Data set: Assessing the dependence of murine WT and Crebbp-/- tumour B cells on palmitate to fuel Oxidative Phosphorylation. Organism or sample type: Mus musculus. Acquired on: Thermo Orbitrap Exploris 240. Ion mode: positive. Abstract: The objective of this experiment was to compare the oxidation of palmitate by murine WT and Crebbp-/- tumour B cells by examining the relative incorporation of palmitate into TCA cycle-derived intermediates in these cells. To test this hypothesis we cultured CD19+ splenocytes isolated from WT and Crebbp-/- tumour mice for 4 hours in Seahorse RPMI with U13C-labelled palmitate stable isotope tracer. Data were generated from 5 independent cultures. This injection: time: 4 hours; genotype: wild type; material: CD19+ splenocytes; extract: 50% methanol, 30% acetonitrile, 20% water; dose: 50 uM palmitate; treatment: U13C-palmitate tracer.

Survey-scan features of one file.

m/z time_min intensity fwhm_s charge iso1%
106.086 7.68 4.4e5 10 - -
212.077 7.68 8.0e4 25 - -
518.663 7.68 5.6e4 12 - -
236.128 7.68 5.4e4 11 - -
174.112 7.68 5.3e4 38 - -
167.107 7.68 4.9e4 45 - -
405.200 7.69 3.7e5 18 - -
219.136 7.69 1.7e5 7 - -
321.115 7.69 8.0e4 7 - -
413.119 7.69 7.6e4 12 - -
482.217 7.69 6.3e4 8 - -
212.116 7.69 5.2e4 9 - -
261.121 7.69 5.1e4 12 - -
318.170 7.69 4.6e4 7 - -
217.130 7.71 5.3e5 8 1 9
256.059 7.71 9.9e4 17 - -
467.147 7.71 6.2e4 7 - -
296.052 7.71 4.6e4 4 - -
314.179 7.71 4.5e4 10 - -
110.027 7.73 2.9e5 8 - -
215.094 7.73 2.4e5 17 - -
397.184 7.73 1.5e5 11 - -
275.091 7.73 1.5e5 17 - -
212.034 7.73 9.4e4 11 - -
245.150 7.73 8.4e4 105 - -
235.077 7.73 5.7e4 34 - -
482.405 7.73 5.1e4 25 - -
502.728 7.76 1.6e5 23 - -
447.692 7.76 1.0e5 46 2 32
406.691 7.76 8.6e4 29 - -
274.057 7.76 7.7e4 14 - -
166.975 7.76 6.8e4 15 - -
290.035 7.76 5.8e4 11 - -
427.155 7.77 8.4e4 29 - -
158.081 7.77 7.7e4 12 - -
400.211 7.77 4.8e4 9 - -
397.686 7.77 4.7e4 12 - -
151.087 7.79 4.9e4 46 - -
189.123 7.80 1.7e5 9 - -
340.619 7.80 8.4e4 13 - -
